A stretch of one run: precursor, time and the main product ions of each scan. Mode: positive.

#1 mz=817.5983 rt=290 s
142.938	10
252.133	4
355.263	100
356.267	30
357.163	6
357.266	4
369.243	5
373.271	48
374.277	24
389.266	5
391.288	9
392.282	6
407.166	6
545.233	4
600.214	6
814.420	6

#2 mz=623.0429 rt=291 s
287.946	5
289.940	8
331.951	11
351.958	8
353.954	9
391.973	6
393.970	19
413.975	10
415.972	17
455.989	18
457.986	6
475.996	21
477.990	37
478.993	7
540.006	100
541.009	11
558.015	35
559.016	6

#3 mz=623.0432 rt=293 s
125.990	5
289.941	5
291.939	4
331.953	7
351.959	7
353.953	6
373.965	4
393.970	16
413.974	8
415.973	12
455.988	15
457.985	4
475.995	18
476.993	4
477.989	29
478.980	5
540.005	100
541.008	11
558.016	28
559.019	4

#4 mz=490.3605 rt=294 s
121.101	5
133.101	5
135.117	5
161.095	13
161.131	14
164.106	4
165.089	5
179.104	5
215.182	5
255.210	22
256.213	8
273.220	69
274.223	14
383.295	39
384.297	13
401.304	6
412.320	44
413.323	10
414.328	6
430.331	100
431.335	37
472.341	12

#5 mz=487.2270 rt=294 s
100.075	5
121.064	18
133.100	6
145.097	5
149.131	7
159.119	4
161.134	19
178.121	4
179.108	4
255.209	29
256.220	6
273.221	60
274.225	4
357.288	5
383.292	36
384.298	10
412.321	39
413.327	7
430.332	100
431.334	25
472.344	24
473.341	10

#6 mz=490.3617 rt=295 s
100.074	6
121.064	11
121.101	5
145.100	6
147.117	7
161.095	12
161.131	22
164.106	9
165.090	12
178.122	5
255.210	34
273.220	69
274.225	15
383.293	37
384.295	14
412.320	37
413.322	17
430.330	100
431.334	39
432.336	5
472.342	15
473.340	6

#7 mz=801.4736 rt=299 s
165.142	7
180.101	10
192.102	12
237.116	5
291.169	10
292.177	6
295.152	6
303.169	100
304.168	15
374.217	12
386.210	5
387.219	10
499.290	18
500.289	7
511.293	54
512.296	34
676.373	11
677.388	8

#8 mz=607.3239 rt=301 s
124.080	4
148.075	18
166.084	100
167.088	12
180.101	29
273.161	21
274.165	6
287.135	4
291.170	33
293.184	3
299.136	3
301.152	4
303.130	3
303.168	20
305.145	4
316.049	3
357.144	4
360.703	3
424.173	3
481.149	3
482.229	6
483.231	4

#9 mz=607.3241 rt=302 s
148.075	27
149.082	4
166.086	100
167.089	11
180.102	20
181.104	2
273.160	17
274.162	3
287.137	2
291.170	29
292.174	4
303.170	7
305.147	5
343.170	2
357.140	3
480.130	2
482.227	8
483.235	2
484.240	2

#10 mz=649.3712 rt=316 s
192.103	14
216.100	4
218.117	2
219.121	3
234.112	100
235.115	13
236.127	9
237.130	2
299.177	2
343.163	7
359.197	24
360.198	8
381.174	5
399.192	9
591.320	5

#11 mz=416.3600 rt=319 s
70.065	10
95.047	7
107.084	12
109.101	15
114.091	16
124.113	7
126.129	9
135.115	8
147.119	21
159.117	18
161.131	93
162.137	8
163.113	14
186.133	8
230.122	8
242.123	8
255.211	69
256.215	16
273.220	50
274.222	8
398.340	100
399.346	17

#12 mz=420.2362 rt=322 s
107.086	3
124.077	4
130.065	22
131.069	7
151.082	2
162.132	2
166.086	38
167.085	3
180.102	13
181.107	3
221.104	3
224.128	2
235.124	6
249.142	3
257.211	2
277.131	7
280.122	9
281.125	2
295.143	100
296.146	19
385.310	2
417.356	6

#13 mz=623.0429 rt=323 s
331.954	7
351.958	9
353.956	5
393.971	23
413.980	11
415.971	13
455.987	17
457.986	6
475.993	21
477.990	53
478.992	6
540.005	100
541.007	20
558.020	30
559.022	5

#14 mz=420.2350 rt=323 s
124.076	3
130.064	17
131.066	2
164.071	5
166.085	33
178.088	2
180.100	8
235.124	4
236.130	2
277.130	3
278.144	2
280.123	5
291.172	2
295.143	100
296.146	12
297.153	3
417.356	2

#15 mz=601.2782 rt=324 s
166.088	5
243.110	5
251.134	4
271.143	7
283.111	4
285.127	7
286.128	5
299.138	100
300.143	35
301.147	13
302.153	4
303.131	11
493.198	5
555.290	4

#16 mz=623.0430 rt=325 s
331.952	7
353.958	5
393.971	15
395.966	6
413.977	9
415.973	11
455.986	15
457.983	8
475.992	14
477.987	25
540.006	100
541.006	8
558.020	29

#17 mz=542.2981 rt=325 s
103.040	7
139.005	7
162.112	100
163.114	14
295.155	6
339.180	7
340.174	5
381.182	5
506.200	5

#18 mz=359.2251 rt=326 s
79.053	5
81.068	6
90.978	5
95.085	15
105.070	6
109.099	8
133.100	5
141.068	5
147.114	9
151.075	5
157.103	5
221.158	10
359.220	100

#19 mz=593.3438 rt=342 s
124.075	7
180.101	100
181.105	16
303.169	56
304.172	13
343.165	18
344.173	13
345.173	3
468.248	7
469.257	4

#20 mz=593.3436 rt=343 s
124.075	6
180.101	100
181.104	12
303.170	57
304.173	11
343.165	12
344.171	9
468.250	9
469.252	3

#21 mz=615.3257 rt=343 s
146.057	4
190.084	3
202.083	40
203.087	5
281.163	3
303.173	3
313.152	100
314.155	19
315.158	2
325.151	41
326.154	8
367.162	4
490.231	9
491.234	4

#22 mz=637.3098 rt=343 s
123.040	6
211.058	6
224.064	50
251.085	6
313.149	29
314.166	5
335.135	100
336.136	27
337.141	7
338.233	5
345.154	5
347.131	67
348.135	11
387.123	11
388.128	7
389.135	9
492.202	6
510.193	6
512.207	5
617.303	9

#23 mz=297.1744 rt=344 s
107.085	7
110.059	10
120.082	7
124.074	12
125.084	19
126.090	18
131.072	76
132.082	18
136.077	9
137.098	6
140.077	12
154.074	44
164.069	19
165.085	6
166.086	100
167.086	10
180.102	44
195.099	6
211.125	8
271.143	23
272.146	7
295.152	11

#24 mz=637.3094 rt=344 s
123.039	5
181.104	6
191.072	5
212.061	5
224.066	57
225.067	10
281.127	6
293.138	6
313.151	24
314.155	7
325.161	7
333.110	5
335.080	6
335.133	100
336.136	28
347.135	40
348.136	14
349.133	5
387.131	11
389.149	8
512.215	10
617.291	7

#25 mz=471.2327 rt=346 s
80.946	6
109.104	6
111.080	4
165.093	5
177.128	5
237.115	4
279.143	4
413.271	13
414.267	5
429.234	12
435.251	100
436.258	22
437.259	4
447.240	10
448.245	5
449.243	5
465.254	22

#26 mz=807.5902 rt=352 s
197.087	4
355.176	4
411.080	3
413.263	58
414.267	23
415.281	100
416.288	28
493.215	5
514.745	3

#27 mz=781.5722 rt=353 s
123.042	2
135.114	2
215.178	4
221.151	3
321.257	2
337.254	6
338.253	3
339.266	23
340.277	2
355.265	41
356.265	9
357.279	100
358.283	25
359.285	2
373.275	45
374.279	11
375.289	11
391.284	24
392.286	3

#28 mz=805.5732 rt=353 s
413.267	24
414.272	9
415.282	100
416.285	24

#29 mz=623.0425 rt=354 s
125.991	5
331.949	8
351.964	5
353.955	7
393.968	13
413.974	8
415.970	15
455.989	15
457.982	5
475.992	16
477.989	32
540.005	100
541.017	9
558.017	24
559.016	5

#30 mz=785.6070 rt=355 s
135.116	3
181.124	2
309.256	2
321.261	2
337.251	5
339.268	12
340.273	2
355.262	12
357.278	100
358.281	26
359.287	6
373.272	16
374.273	8
375.290	13
376.291	5
391.284	9
392.290	2

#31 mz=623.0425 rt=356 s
289.940	6
291.936	6
331.957	7
351.957	8
353.953	5
393.970	23
413.975	12
415.970	9
455.987	15
457.982	6
475.998	17
477.989	40
540.007	100
541.011	9
558.014	36

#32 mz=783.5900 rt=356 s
245.154	3
309.257	28
310.260	6
337.253	15
338.256	3
355.262	63
356.266	15
357.278	11
373.273	100
374.276	29
375.276	5
391.283	57
392.287	18
393.291	3

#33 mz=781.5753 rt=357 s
309.257	28
310.262	8
337.252	14
338.256	3
355.263	62
356.267	16
357.270	3
373.273	100
374.276	26
375.282	4
391.284	62
392.287	16
393.291	2

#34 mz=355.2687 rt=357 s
81.070	14
93.069	14
105.070	19
107.085	18
109.100	24
121.101	10
133.099	19
135.117	14
145.101	100
146.103	10
147.115	23
149.131	41
157.100	10
159.118	20
171.115	11
199.149	25
201.162	10
213.164	22
215.178	12
225.163	10
227.178	12
309.256	65

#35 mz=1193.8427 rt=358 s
413.266	100
414.270	29
803.542	77
804.258	2
804.544	61
805.553	11
806.550	4

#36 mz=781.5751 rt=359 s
145.098	3
157.085	4
259.166	4
309.257	29
310.260	4
327.264	6
337.248	13
338.255	5
339.269	4
355.263	56
356.264	9
357.280	6
373.275	100
374.279	48
375.286	4
391.285	65
392.288	7
393.291	10
429.200	4
547.149	3
677.118	3

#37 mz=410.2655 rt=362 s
107.082	72
211.144	66
309.263	100

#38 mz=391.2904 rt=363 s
105.069	25
107.085	26
119.085	26
121.101	20
131.084	19
133.101	33
145.100	100
147.116	87
149.131	20
157.100	31
159.115	40
197.131	20
199.147	58
201.161	28
211.147	23
213.164	53
215.179	24
309.256	63
310.261	18
325.252	59
326.255	19
355.262	27

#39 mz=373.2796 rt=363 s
91.054	10
95.086	22
105.070	26
107.084	15
109.103	10
119.085	18
133.100	18
145.099	42
147.117	100
157.100	20
159.116	17
161.130	17
185.131	12
199.147	12
201.163	12
211.152	18
213.163	18
227.175	11
268.263	68
269.268	15
309.256	10
325.252	32

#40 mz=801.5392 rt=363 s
411.250	100
412.252	31
413.266	20
414.267	6

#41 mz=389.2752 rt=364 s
91.054	16
105.069	28
107.084	30
119.085	24
133.100	27
145.100	83
147.116	100
148.119	14
157.100	19
159.115	24
161.131	20
171.116	18
173.132	15
185.132	15
197.132	25
199.147	44
211.146	21
213.163	34
307.239	22
309.258	14
325.252	60
353.248	17

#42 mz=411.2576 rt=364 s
119.083	100
135.083	68
161.131	58
191.053	58
214.163	64

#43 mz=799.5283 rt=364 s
411.251	100
412.254	32
413.263	12

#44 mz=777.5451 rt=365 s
193.081	5
309.257	5
325.251	22
353.248	16
355.262	18
363.203	5
371.259	100
372.264	15
373.271	16
389.274	22
437.196	18
492.201	5
741.461	5

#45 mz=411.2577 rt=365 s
107.083	51
117.067	20
119.085	100

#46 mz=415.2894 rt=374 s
107.084	85
119.085	100
123.040	61
139.005	55
149.133	63
253.109	59
263.204	65
357.280	76
358.278	70
395.226	75

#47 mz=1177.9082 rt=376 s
339.268	3
357.278	93
358.282	23
359.286	3
375.289	44
376.292	12
377.295	2
393.301	7
767.582	12
768.586	5
785.593	100
786.596	51
787.600	14
788.603	2

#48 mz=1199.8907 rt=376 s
415.281	78
416.285	18
417.288	3
433.292	6
807.575	100
808.579	54
809.582	14
810.584	3

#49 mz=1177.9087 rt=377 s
339.269	3
357.279	90
358.282	20
359.283	3
375.290	40
376.294	9
377.297	2
393.299	7
394.302	2
767.586	14
768.587	5
769.588	3
785.592	100
786.597	50
787.599	17

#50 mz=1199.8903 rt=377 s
415.282	85
416.285	21
417.288	3
433.293	7
807.575	100
808.575	53
809.581	18
810.582	2

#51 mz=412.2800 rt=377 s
101.058	4
109.101	5
135.116	13
147.115	4
149.131	6
163.147	9
177.161	5
195.138	4
215.174	8
216.179	4
221.153	5
223.090	4
229.191	5
243.212	5
247.170	6
261.189	8
275.203	5
321.261	7
339.267	7
357.280	100
358.280	15
397.312	7

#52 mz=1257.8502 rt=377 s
473.171	3
473.241	100
474.244	30
475.240	27
476.241	6
829.558	3
865.529	20
866.540	13
867.538	12
868.547	4

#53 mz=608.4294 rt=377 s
140.068	9
195.137	6
221.154	5
237.114	6
307.173	5
323.143	5
339.273	7
357.277	100
358.283	35
403.264	8
412.269	11
412.772	7
431.250	14
449.256	15
467.270	6
473.244	11
547.173	6
563.309	5

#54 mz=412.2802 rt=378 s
119.082	9
121.100	6
135.119	7
149.133	9
201.161	9
207.138	7
209.154	6
215.177	7
221.154	8
223.089	8
229.197	10
233.158	6
247.165	10
263.202	5
337.252	6
339.271	8
355.261	10
357.279	100
358.282	24
373.272	10
395.290	6
397.313	6

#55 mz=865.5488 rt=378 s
80.947	6
82.945	3
123.080	3
319.118	3
413.254	4
435.242	8
437.261	7
471.171	4
471.222	16
473.241	100
473.322	6
474.248	23
474.328	4
475.242	37
476.238	3
656.335	3

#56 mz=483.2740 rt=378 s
81.071	5
209.075	5
235.089	6
265.137	6
430.237	6
435.249	33
436.247	9
437.266	100
438.268	25
449.260	6

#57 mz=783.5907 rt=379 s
215.179	2
243.210	2
247.170	2
321.258	3
337.252	8
338.255	2
339.268	7
355.263	35
356.266	10
357.278	100
358.281	25
359.287	3
373.272	22
374.275	5
375.287	6

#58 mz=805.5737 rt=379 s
413.266	100
414.270	23
415.280	29
416.284	5

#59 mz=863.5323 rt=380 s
82.944	6
123.038	9
223.094	5
325.163	5
413.260	13
414.264	5
433.196	6
435.247	21
436.260	11
437.275	5
471.223	94
472.225	26
473.236	100
473.321	41
474.236	35
474.327	8
475.237	33
475.322	8
476.238	15
545.301	4
823.537	6

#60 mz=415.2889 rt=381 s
91.056	6
93.068	8
95.087	7
105.069	12
107.084	15
119.085	30
121.101	9
135.117	9
145.102	12
146.107	7
147.114	11
159.115	16
160.127	6
186.134	6
211.150	11
213.162	12
253.193	7
303.227	8
355.264	8
357.281	8
397.310	7
413.268	100

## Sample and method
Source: Homo sapiens
Acquired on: maXis
Material: feces
Clinical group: Crohn's disease
Dataset: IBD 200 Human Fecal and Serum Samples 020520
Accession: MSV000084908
